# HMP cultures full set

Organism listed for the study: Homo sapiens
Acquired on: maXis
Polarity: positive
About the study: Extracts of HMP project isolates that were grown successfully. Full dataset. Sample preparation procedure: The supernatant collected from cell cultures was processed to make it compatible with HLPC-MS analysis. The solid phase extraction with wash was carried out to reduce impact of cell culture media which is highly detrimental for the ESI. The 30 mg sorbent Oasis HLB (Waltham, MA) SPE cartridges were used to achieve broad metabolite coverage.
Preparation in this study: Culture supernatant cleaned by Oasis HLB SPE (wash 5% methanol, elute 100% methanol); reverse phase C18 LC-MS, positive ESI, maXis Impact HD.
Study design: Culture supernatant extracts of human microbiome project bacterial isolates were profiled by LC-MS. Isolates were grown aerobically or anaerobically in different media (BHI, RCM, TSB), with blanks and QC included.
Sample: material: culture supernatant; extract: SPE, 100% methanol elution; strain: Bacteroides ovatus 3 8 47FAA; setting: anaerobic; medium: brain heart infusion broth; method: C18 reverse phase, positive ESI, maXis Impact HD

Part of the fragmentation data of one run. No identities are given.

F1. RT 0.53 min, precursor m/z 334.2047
{"masses": [84.0466, 84.0844, 86.0606, 86.0978, 101.0720, 120.0824, 121.0856, 129.1041, 142.1248, 148.0643, 157.1376, 166.0897, 167.0952, 169.0989, 185.1356, 186.1314, 187.1485, 188.1531, 215.1442, 216.1446, 221.1193, 233.1569, 234.1609, 298.1767, 316.1969, 334.2096],
 "heights": [40, 45, 51, 425, 73, 586, 105, 47, 66, 66, 217, 692, 63, 87, 33, 31, 999, 58, 382, 74, 48, 115, 33, 32, 119, 32]}

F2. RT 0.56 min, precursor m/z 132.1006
{"masses": [84.9593, 86.0948, 87.0977, 97.0621, 103.0526, 122.0182, 132.0997],
 "heights": [68, 999, 40, 33, 73, 122, 600]}

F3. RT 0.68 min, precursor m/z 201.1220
{"masses": [86.0926, 90.0535, 97.0636, 114.0934, 115.0573, 117.9195, 124.0927, 125.1057, 127.0498, 127.0932, 128.1068, 132.0724, 132.0964, 146.9589, 153.1007, 154.0967, 155.1046, 157.1110, 168.0243, 170.0576, 173.1250, 176.9716, 177.1152, 182.1096, 183.0650, 184.0735, 185.0808, 201.1208],
 "heights": [661, 144, 63, 72, 75, 63, 78, 88, 56, 56, 81, 66, 72, 135, 166, 78, 78, 69, 110, 66, 141, 141, 113, 75, 85, 138, 150, 999]}

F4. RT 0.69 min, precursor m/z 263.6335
{"masses": [83.0568, 84.0430, 85.0452, 86.0960, 90.0553, 95.0586, 102.0529, 110.0698, 111.0725, 141.0647, 143.1154, 166.0602, 169.0586, 199.1120, 209.1032, 210.1018, 227.1122, 228.1118, 254.1491, 255.1315],
 "heights": [55, 824, 50, 162, 39, 32, 98, 999, 52, 132, 104, 55, 63, 102, 72, 57, 439, 82, 37, 53]}

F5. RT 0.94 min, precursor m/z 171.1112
{"masses": [75.0534, 86.0582, 86.0920, 97.0631, 98.0952, 109.0611, 111.0823, 114.0870, 131.0630, 131.9236, 132.0697, 133.9710, 135.0912, 143.1190, 171.1110],
 "heights": [106, 58, 172, 32, 60, 39, 51, 99, 35, 41, 51, 28, 42, 60, 999]}

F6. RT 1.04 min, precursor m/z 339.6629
{"masses": [86.0594, 86.0949, 115.0861, 116.0691, 120.0790, 143.0799, 158.0898, 159.0746, 169.0980, 171.0732, 171.1134, 175.1154, 177.1011, 178.1025, 238.1174, 244.1271],
 "heights": [261, 42, 43, 48, 999, 63, 30, 37, 38, 56, 181, 68, 490, 39, 135, 31]}

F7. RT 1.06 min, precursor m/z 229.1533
{"masses": [84.0818, 86.0946, 88.0805, 90.9466, 116.0696, 117.0641, 117.0752, 129.0976, 130.0960, 141.0910, 144.1277, 154.0488, 154.1375, 159.9660, 163.9409, 172.1095, 181.0940, 181.9709, 183.1105, 185.1663, 186.9761, 211.1043, 212.1035, 215.0729, 217.0809, 219.1312, 226.1604, 229.1506],
 "heights": [40, 285, 43, 40, 999, 43, 53, 33, 44, 66, 36, 48, 43, 48, 49, 43, 146, 46, 35, 59, 76, 48, 36, 53, 38, 38, 38, 604]}

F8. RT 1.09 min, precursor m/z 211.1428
{"masses": [84.0786, 86.0956, 87.1025, 98.0590, 114.0936, 123.0401, 129.1019, 130.0634, 136.0611, 136.0784, 138.1257, 140.9838, 143.9852, 146.0368, 147.0448, 154.0712, 158.0344, 171.0536, 172.1164, 181.9463, 182.0909, 182.9935, 183.1520, 184.1503, 187.0199, 202.8731, 211.1456],
 "heights": [157, 209, 69, 101, 37, 60, 209, 32, 67, 41, 45, 54, 54, 65, 58, 177, 71, 65, 62, 37, 97, 65, 95, 34, 60, 37, 999]}

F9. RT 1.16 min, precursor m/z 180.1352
{"masses": [84.0794, 86.0889, 96.9375, 117.0989, 118.9372, 121.0893, 129.1014, 147.1070, 151.0936, 152.1418, 153.1346, 154.0602, 154.1115, 168.9590, 180.1329],
 "heights": [999, 72, 54, 44, 50, 52, 336, 133, 54, 46, 72, 85, 60, 42, 129]}

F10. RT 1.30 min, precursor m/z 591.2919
{"masses": [84.0789, 110.0695, 129.0983, 138.0626, 139.0848, 157.0955, 178.1342, 179.1342, 185.0880, 187.1042, 206.1283, 223.1549, 235.0896, 239.1452, 240.1326, 251.1494, 332.1428, 333.1447, 361.1929, 424.7149, 425.7245, 460.2559, 474.2495, 474.7495, 517.7653, 518.2642, 582.2862, 591.2908],
 "heights": [59, 253, 106, 36, 44, 41, 112, 40, 48, 58, 43, 274, 63, 45, 53, 126, 210, 83, 54, 88, 69, 37, 129, 60, 64, 41, 46, 999]}

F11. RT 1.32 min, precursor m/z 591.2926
{"masses": [110.0693, 129.0996, 138.0630, 148.0576, 157.0945, 170.0475, 171.0710, 178.1318, 185.0886, 206.1284, 223.1528, 235.0881, 239.1463, 240.1332, 251.1496, 332.1445, 333.1441, 361.1998, 369.1734, 379.2056, 424.7131, 460.2578, 474.2470, 474.7496, 517.7723, 582.2861, 582.7893, 591.2919],
 "heights": [276, 81, 72, 32, 50, 30, 42, 110, 98, 29, 261, 32, 31, 43, 105, 315, 50, 124, 37, 51, 50, 34, 87, 28, 101, 44, 29, 999]}

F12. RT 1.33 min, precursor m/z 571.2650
{"masses": [86.0577, 120.0802, 127.0837, 140.0770, 143.0428, 147.0716, 152.0800, 155.0757, 157.1038, 158.0933, 167.0796, 169.0607, 175.1150, 187.1057, 210.1190, 212.1346, 215.0849, 215.1108, 217.0643, 243.0829, 255.1431, 256.1577, 312.1681, 374.1816, 417.1746, 455.2603, 539.2904, 571.2639],
 "heights": [13, 29, 82, 14, 12, 13, 18, 15, 13, 26, 140, 15, 18, 17, 15, 23, 25, 16, 14, 30, 42, 15, 38, 14, 16, 16, 14, 999]}

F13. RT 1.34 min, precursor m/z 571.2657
{"masses": [113.0693, 114.1021, 115.0866, 127.0856, 143.0833, 167.0792, 171.0776, 187.1074, 195.0779, 197.1063, 213.1236, 215.1127, 237.1292, 243.0738, 245.0998, 255.1454, 256.1470, 289.0851, 312.1660, 339.1661, 344.1612, 373.2108, 385.1692, 442.2326, 483.2609, 569.2866, 569.3258, 571.2635],
 "heights": [21, 18, 33, 64, 32, 148, 31, 74, 20, 22, 19, 48, 28, 39, 22, 124, 28, 20, 70, 22, 24, 26, 40, 26, 19, 23, 30, 999]}

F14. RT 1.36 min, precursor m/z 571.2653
{"masses": [86.0983, 115.0829, 116.0698, 143.0750, 152.0774, 155.0810, 158.0942, 167.0790, 185.0560, 187.1023, 209.1095, 215.1204, 240.1002, 246.1023, 255.1474, 286.1004, 286.1839, 300.0624, 312.1635, 331.1392, 331.1635, 367.1581, 373.2036, 374.2135, 483.2529, 484.2614, 539.2939, 571.2639],
 "heights": [32, 29, 51, 27, 30, 56, 54, 118, 94, 69, 27, 56, 30, 37, 108, 36, 35, 28, 47, 30, 34, 40, 69, 45, 52, 29, 47, 999]}

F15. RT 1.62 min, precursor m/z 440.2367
{"masses": [86.0567, 86.0947, 112.0890, 115.0850, 127.0855, 143.0820, 145.0540, 155.0790, 156.0791, 158.0916, 169.0863, 171.0767, 181.0803, 221.0959, 255.1314, 256.1410, 268.1635, 278.1487, 297.1068, 297.2025, 309.7069, 312.1674, 325.1896, 342.1581, 358.2177, 411.7356, 433.1902, 440.2401],
 "heights": [103, 258, 95, 88, 716, 183, 103, 999, 115, 85, 113, 145, 100, 98, 118, 88, 140, 135, 98, 88, 90, 118, 210, 140, 88, 135, 85, 130]}

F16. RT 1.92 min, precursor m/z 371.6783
{"masses": [86.0947, 91.0513, 102.0524, 112.0849, 129.0513, 136.0744, 137.0755, 140.1048, 157.0977, 157.1307, 181.0771, 185.1273, 186.0915, 186.1273, 188.0664, 195.1158, 197.1234, 209.1095, 227.1369, 233.1305, 239.1023, 242.1829, 252.1390, 275.1475, 283.1151, 292.1714, 320.1723, 347.1025],
 "heights": [248, 79, 56, 100, 49, 999, 109, 98, 68, 96, 48, 938, 75, 175, 51, 72, 53, 63, 55, 53, 102, 51, 71, 135, 84, 74, 137, 46]}

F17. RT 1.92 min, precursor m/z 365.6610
{"masses": [86.0974, 87.0791, 116.0683, 120.0798, 128.0114, 129.1017, 136.0753, 140.0695, 140.1068, 145.0604, 155.0792, 157.1352, 159.0710, 182.0806, 185.1262, 197.1043, 205.0957, 226.1126, 233.1660, 234.1615, 253.1154, 271.1495, 275.1533, 285.1493, 303.0703, 333.3633, 339.2030, 345.0761],
 "heights": [135, 77, 103, 327, 95, 200, 443, 95, 286, 215, 107, 127, 127, 146, 999, 110, 88, 92, 247, 92, 105, 80, 125, 101, 135, 88, 110, 148]}

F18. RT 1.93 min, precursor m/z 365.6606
{"masses": [86.0956, 87.0979, 101.0691, 112.0839, 120.0799, 136.0743, 140.1001, 145.0586, 157.1319, 159.0915, 171.0784, 182.0780, 185.1266, 197.1141, 206.1011, 227.1176, 233.1591, 242.0070, 253.1163, 261.1619, 262.1642, 285.1388, 297.3313, 301.1158, 303.0618, 308.1474, 333.6554, 345.0689],
 "heights": [391, 51, 47, 71, 280, 445, 83, 114, 144, 65, 55, 127, 999, 69, 81, 65, 178, 48, 51, 103, 49, 78, 55, 51, 109, 73, 76, 117]}

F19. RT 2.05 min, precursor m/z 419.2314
{"masses": [84.0417, 86.0634, 86.0935, 115.0838, 127.0867, 129.0949, 138.0626, 140.0789, 143.0778, 155.0798, 170.0593, 171.0771, 175.1209, 181.1019, 183.1518, 187.1080, 197.1035, 214.1286, 228.1781, 241.1294, 244.1293, 305.1624, 318.1636, 326.1841, 368.1985, 384.1956, 403.2186, 410.2328],
 "heights": [101, 118, 97, 97, 318, 90, 137, 108, 100, 357, 82, 121, 88, 77, 129, 999, 325, 201, 100, 153, 593, 91, 87, 170, 88, 209, 82, 136]}

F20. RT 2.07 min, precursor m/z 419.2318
{"masses": [82.0619, 84.0431, 86.0595, 86.0941, 112.0835, 127.0837, 136.0733, 138.0530, 143.0735, 155.0806, 159.0888, 171.0752, 172.1133, 183.1503, 187.1063, 188.0714, 197.1022, 209.0960, 214.1255, 241.1220, 244.1284, 245.1266, 270.1552, 305.1627, 326.1817, 328.1731, 356.2024, 384.1987],
 "heights": [107, 91, 113, 261, 151, 415, 82, 99, 84, 400, 107, 90, 82, 157, 999, 110, 387, 115, 146, 131, 827, 91, 118, 115, 202, 91, 125, 167]}

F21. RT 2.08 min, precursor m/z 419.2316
{"masses": [84.0794, 86.0568, 110.0717, 120.0823, 127.0859, 155.0775, 159.0892, 171.0755, 172.0766, 187.1053, 189.0795, 197.1009, 208.0432, 214.1287, 229.1356, 240.0961, 241.1396, 244.1261, 245.1361, 253.1362, 268.1274, 284.1760, 297.1468, 312.1747, 366.1537, 381.1919, 384.2038, 419.2373],
 "heights": [167, 334, 314, 380, 711, 622, 157, 236, 141, 999, 124, 655, 131, 393, 144, 128, 147, 720, 177, 147, 124, 282, 141, 180, 128, 128, 216, 226]}

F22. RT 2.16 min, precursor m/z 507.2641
{"masses": [84.0790, 110.0697, 111.0722, 120.0787, 129.1002, 130.0843, 136.0742, 138.0655, 147.1104, 155.0916, 181.0949, 226.1532, 240.1324, 244.1637, 245.1661, 266.1590, 312.1506, 371.6895, 377.1931, 385.6853, 395.2008, 420.2154, 434.2088, 438.7352, 488.2850, 498.2569, 498.7610, 507.2637],
 "heights": [82, 394, 31, 26, 116, 30, 18, 21, 56, 21, 21, 42, 21, 260, 32, 94, 21, 30, 46, 25, 26, 28, 20, 30, 19, 20, 19, 999]}

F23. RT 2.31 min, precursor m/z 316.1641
{"masses": [84.0786, 86.0948, 104.0512, 112.0852, 115.0851, 120.0797, 140.0806, 141.1004, 153.0643, 157.1070, 183.1229, 183.1478, 185.0911, 188.0931, 195.0744, 200.1487, 202.0916, 213.0860, 227.1120, 229.1535, 230.1556, 255.1077, 272.1341, 273.1360, 292.1626],
 "heights": [43, 89, 162, 140, 46, 50, 41, 53, 31, 44, 153, 56, 46, 174, 54, 195, 67, 126, 93, 334, 40, 87, 999, 100, 42]}

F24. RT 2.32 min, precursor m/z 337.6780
{"masses": [84.0432, 84.0793, 86.0945, 110.0698, 115.0842, 120.0805, 129.1007, 130.0486, 136.0737, 143.1163, 144.1199, 147.0749, 171.1115, 227.1017, 233.1270, 244.1279, 245.1290, 261.1222, 268.1630],
 "heights": [88, 32, 43, 37, 31, 47, 43, 203, 170, 800, 49, 254, 170, 155, 247, 999, 86, 123, 47]}

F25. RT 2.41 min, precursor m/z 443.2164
{"masses": [84.0431, 84.0795, 86.0948, 110.0694, 115.0849, 116.0689, 117.0739, 120.0796, 129.1003, 136.0729, 173.0907, 181.1344, 235.1142, 245.1230, 263.1356, 266.1604, 274.1520, 298.1506, 312.1508, 320.1653, 347.6872, 371.6876, 372.1893, 377.1891, 385.6867, 386.1880, 395.2021, 443.2191],
 "heights": [77, 179, 213, 709, 89, 999, 69, 209, 236, 79, 65, 56, 52, 54, 59, 131, 69, 96, 276, 104, 92, 595, 247, 80, 206, 118, 69, 143]}

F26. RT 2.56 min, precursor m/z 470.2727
{"masses": [86.0946, 116.0687, 120.0785, 127.0852, 143.1174, 155.0801, 156.0803, 169.1314, 171.1109, 172.1107, 217.1328, 229.1530, 243.1316, 286.1762, 313.6888, 327.6891, 328.1876, 339.2075, 342.2025, 356.1980, 382.2538, 385.2198, 385.7215, 398.7428, 399.2430, 413.7297, 414.2344, 470.2714],
 "heights": [866, 999, 74, 189, 97, 214, 67, 120, 135, 58, 68, 134, 60, 60, 140, 77, 66, 80, 152, 60, 63, 619, 295, 206, 123, 109, 84, 98]}

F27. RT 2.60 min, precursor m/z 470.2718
{"masses": [86.0952, 116.0680, 127.0849, 155.0802, 169.1320, 183.1481, 197.1029, 217.1299, 229.1528, 230.1544, 239.1488, 342.2012, 342.7018, 356.1999, 382.2557, 390.7281, 391.2269, 404.7260, 405.2255, 410.2504, 439.2737, 470.2769],
 "heights": [60, 41, 151, 214, 66, 48, 33, 44, 999, 135, 49, 175, 54, 99, 33, 114, 45, 170, 72, 61, 31, 40]}

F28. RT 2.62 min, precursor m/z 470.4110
{"masses": [84.1046, 86.1202, 116.1039, 120.1138, 127.1208, 129.1404, 152.1238, 155.1253, 169.1547, 169.1798, 183.2030, 217.1968, 229.2203, 230.2231, 239.2214, 254.2212, 257.2070, 263.2104, 342.3019, 342.8055, 356.3047, 356.8019, 382.3647, 390.8452, 391.3420, 404.8441, 405.3503, 410.3708],
 "heights": [40, 157, 109, 153, 260, 34, 33, 286, 54, 53, 68, 79, 999, 110, 43, 39, 36, 39, 183, 47, 104, 49, 47, 62, 40, 106, 42, 73]}

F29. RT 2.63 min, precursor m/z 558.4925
{"masses": [199.2010, 263.2157, 264.2189, 360.2966, 361.2997, 362.3044],
 "heights": [32, 240, 38, 999, 207, 33]}

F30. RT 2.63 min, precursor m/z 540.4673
{"masses": [84.0676, 86.1204, 116.1047, 120.1147, 126.0888, 126.1259, 129.1377, 141.1425, 155.1627, 167.1309, 183.1654, 183.2005, 195.1682, 200.1971, 201.1944, 211.2048, 215.2013, 216.2047, 228.1992, 229.2214, 294.2662, 308.2861, 312.2828, 316.2811, 409.3619, 417.8636, 418.3622, 537.4585],
 "heights": [51, 331, 43, 62, 55, 43, 43, 72, 113, 51, 83, 156, 53, 594, 74, 63, 999, 108, 137, 79, 52, 110, 41, 79, 82, 84, 76, 89]}

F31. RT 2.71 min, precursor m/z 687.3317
{"masses": [86.0955, 120.0788, 157.0952, 167.0791, 171.0751, 183.1479, 185.0909, 189.0848, 207.1110, 212.1022, 217.0802, 229.1528, 230.1548, 235.1073, 288.1171, 309.1427, 314.1489, 343.1952, 440.2486, 441.2511, 516.2130, 534.2155, 535.2592, 535.7611, 619.2722, 647.3008, 678.8174, 685.3682],
 "heights": [53, 103, 58, 102, 61, 37, 81, 96, 73, 152, 244, 999, 117, 42, 118, 71, 36, 43, 290, 72, 37, 98, 58, 35, 50, 44, 54, 89]}

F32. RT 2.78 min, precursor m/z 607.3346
{"masses": [86.0947, 120.0792, 127.0867, 133.0585, 136.0741, 155.0806, 183.1466, 185.1633, 213.0857, 213.1593, 217.1324, 229.1533, 230.1123, 231.1164, 245.1271, 337.2188, 365.2185, 366.2200, 376.2220, 594.3253],
 "heights": [82, 56, 38, 35, 189, 153, 90, 100, 93, 98, 101, 31, 999, 123, 72, 55, 99, 32, 44, 64]}

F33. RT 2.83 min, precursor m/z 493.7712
{"masses": [86.0939, 116.0691, 117.0732, 120.0793, 127.0829, 136.0741, 137.0786, 155.0808, 183.1472, 197.1264, 217.1334, 218.1379, 229.1537, 235.1431, 236.1486, 244.1256, 245.1297, 252.1311, 263.1400, 302.1440, 326.2039, 337.2238, 360.1918, 365.2169, 399.2035, 400.2020, 480.2783, 491.2423],
 "heights": [137, 999, 87, 176, 94, 640, 58, 220, 83, 42, 117, 72, 215, 209, 89, 53, 151, 42, 166, 59, 45, 216, 42, 232, 193, 51, 108, 43]}

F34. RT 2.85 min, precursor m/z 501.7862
{"masses": [86.0951, 116.0681, 119.0481, 120.0796, 127.0858, 136.0745, 137.0775, 155.0799, 183.1473, 185.1632, 186.1670, 213.1582, 214.1597, 217.1327, 218.1368, 229.1536, 230.1562, 233.1275, 245.1281, 261.1210, 286.1741, 376.2214, 383.2275, 384.2341, 399.2004, 400.2053, 408.1877, 473.2771],
 "heights": [483, 45, 50, 160, 153, 583, 58, 194, 83, 592, 89, 353, 58, 223, 45, 999, 97, 65, 227, 69, 186, 83, 554, 126, 243, 65, 94, 55]}

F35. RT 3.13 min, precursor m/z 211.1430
{"masses": [81.0659, 86.0894, 87.0846, 98.0588, 98.0761, 111.0770, 112.0223, 125.9802, 138.1293, 146.9851, 149.1333, 153.0729, 154.0715, 165.1481, 168.0436, 168.0779, 174.9827, 178.0621, 179.0592, 183.1511, 184.1208, 184.1508, 188.9696, 195.1522, 211.1463],
 "heights": [105, 160, 67, 53, 43, 67, 43, 43, 62, 57, 62, 77, 57, 55, 65, 43, 48, 55, 77, 153, 31, 57, 50, 53, 999]}

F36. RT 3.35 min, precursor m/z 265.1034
{"masses": [84.9588, 95.0077, 113.0628, 126.0318, 138.9883, 143.9436, 181.0985, 187.1471, 198.0142, 200.0880, 209.1269, 223.0587, 229.7651, 233.0600, 237.0900, 265.1042],
 "heights": [49, 89, 51, 70, 73, 57, 89, 51, 62, 100, 68, 68, 41, 103, 57, 999]}

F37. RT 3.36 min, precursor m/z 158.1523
{"masses": [74.9318, 84.0409, 102.0820, 110.0939, 117.9541, 118.0731, 130.0667, 132.0888, 153.9446, 158.1513],
 "heights": [59, 139, 66, 111, 83, 108, 118, 80, 73, 999]}

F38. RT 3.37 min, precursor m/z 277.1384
{"masses": [86.0995, 144.0296, 162.0984, 177.0272, 186.9768, 202.9508, 203.0936, 211.9968, 219.0566, 230.0000, 233.1472, 235.1532, 257.1232, 261.0990, 261.2200, 275.0354, 275.1943, 275.2789, 277.1375],
 "heights": [82, 64, 49, 43, 67, 49, 64, 110, 49, 70, 85, 67, 73, 55, 64, 55, 67, 225, 999]}

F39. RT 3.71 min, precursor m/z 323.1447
{"masses": [146.0231, 162.1270, 168.9769, 170.1344, 172.9484, 200.0271, 241.1142, 250.9724, 251.1270, 261.1708, 279.0429, 280.0378, 282.9860, 285.2837, 288.1907, 299.0889, 315.1014, 317.0934, 321.0692, 323.1413],
 "heights": [140, 123, 97, 97, 93, 135, 148, 80, 461, 93, 76, 114, 76, 72, 80, 80, 68, 212, 186, 999]}

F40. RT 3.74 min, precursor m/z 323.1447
{"masses": [129.9234, 171.1077, 176.1114, 177.0182, 182.1201, 187.0203, 188.9666, 227.0712, 228.9224, 239.1876, 243.0990, 251.1255, 257.0536, 260.1024, 263.0700, 270.0348, 271.0736, 276.9873, 278.0577, 291.0363, 299.0962, 301.0818, 323.1443],
 "heights": [29, 28, 27, 27, 27, 27, 35, 43, 40, 32, 33, 142, 37, 25, 23, 58, 28, 35, 29, 31, 33, 37, 999]}

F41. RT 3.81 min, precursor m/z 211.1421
{"masses": [86.0603, 86.0964, 98.0521, 114.0815, 114.9658, 150.1101, 153.0763, 207.9218, 211.1454],
 "heights": [97, 182, 133, 75, 91, 52, 88, 81, 999]}

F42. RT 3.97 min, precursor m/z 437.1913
{"masses": [84.0773, 120.0775, 133.0231, 148.8953, 208.8993, 217.1131, 220.0920, 245.1132, 262.0938, 268.1352, 304.7767, 304.8946, 319.7978, 319.8684, 334.1659, 348.9497, 359.1056, 388.7703, 399.1490, 435.2697, 437.1967],
 "heights": [61, 81, 81, 36, 31, 81, 50, 61, 72, 70, 56, 56, 53, 64, 47, 58, 58, 31, 56, 53, 999]}

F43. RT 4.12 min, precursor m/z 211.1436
{"masses": [85.0279, 106.9166, 121.0341, 125.9834, 128.9852, 130.9923, 155.1467, 169.1024, 170.0641, 181.0224, 183.1462, 185.0720, 185.1624, 189.0404, 211.1414],
 "heights": [49, 65, 87, 54, 65, 81, 90, 92, 117, 52, 109, 65, 52, 49, 999]}

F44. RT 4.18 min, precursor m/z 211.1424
{"masses": [82.0661, 85.0249, 86.0917, 98.0612, 109.0926, 127.0843, 139.1277, 140.1281, 141.1003, 143.9972, 155.1714, 169.9310, 183.8493, 187.1085, 189.9622, 193.9721, 211.1390],
 "heights": [128, 56, 306, 82, 49, 56, 76, 99, 105, 66, 112, 82, 59, 115, 62, 59, 999]}

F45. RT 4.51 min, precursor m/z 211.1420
{"masses": [86.0977, 98.0585, 123.0204, 126.9807, 132.9803, 138.1254, 140.1453, 143.9995, 151.0377, 154.0561, 155.1450, 170.1044, 180.9547, 186.9289, 188.9586, 211.1417],
 "heights": [244, 104, 118, 118, 67, 100, 67, 122, 118, 85, 55, 78, 126, 78, 55, 999]}

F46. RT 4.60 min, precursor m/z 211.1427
{"masses": [84.9589, 86.0923, 114.0886, 117.9234, 127.0875, 151.9679, 164.0130, 168.1468, 176.0196, 183.1473, 193.9276, 197.1267, 211.1412],
 "heights": [119, 230, 77, 106, 77, 136, 81, 64, 145, 136, 115, 81, 999]}

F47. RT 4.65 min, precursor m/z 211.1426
{"masses": [86.0935, 87.0987, 98.0585, 99.9770, 110.0926, 134.0591, 140.1454, 153.0645, 155.1516, 183.1419, 184.1522, 187.0689, 211.1389],
 "heights": [205, 57, 100, 46, 80, 65, 142, 54, 120, 40, 80, 97, 999]}

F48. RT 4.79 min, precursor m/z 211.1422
{"masses": [166.0124, 172.9151, 179.0152, 183.1538, 196.9469, 202.8341, 211.1397],
 "heights": [145, 95, 53, 252, 126, 57, 999]}

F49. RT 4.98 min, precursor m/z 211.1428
{"masses": [86.0958, 86.9615, 87.9462, 97.0000, 98.0552, 114.0915, 155.1061, 155.1495, 171.1950, 183.1391, 185.1665, 187.9839, 194.9067, 211.1413],
 "heights": [67, 76, 54, 35, 83, 108, 73, 64, 60, 45, 60, 76, 57, 999]}

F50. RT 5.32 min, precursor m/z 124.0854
{"masses": [84.9612, 96.0505, 100.9417, 101.9431, 108.0417, 111.0394, 113.0414, 116.9693, 124.0865],
 "heights": [89, 89, 79, 95, 44, 101, 92, 51, 999]}

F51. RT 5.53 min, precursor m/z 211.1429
{"masses": [86.0963, 113.0392, 123.0763, 126.0573, 128.0529, 154.0699, 167.9708, 193.9699, 211.1416],
 "heights": [152, 96, 106, 71, 99, 170, 99, 99, 999]}
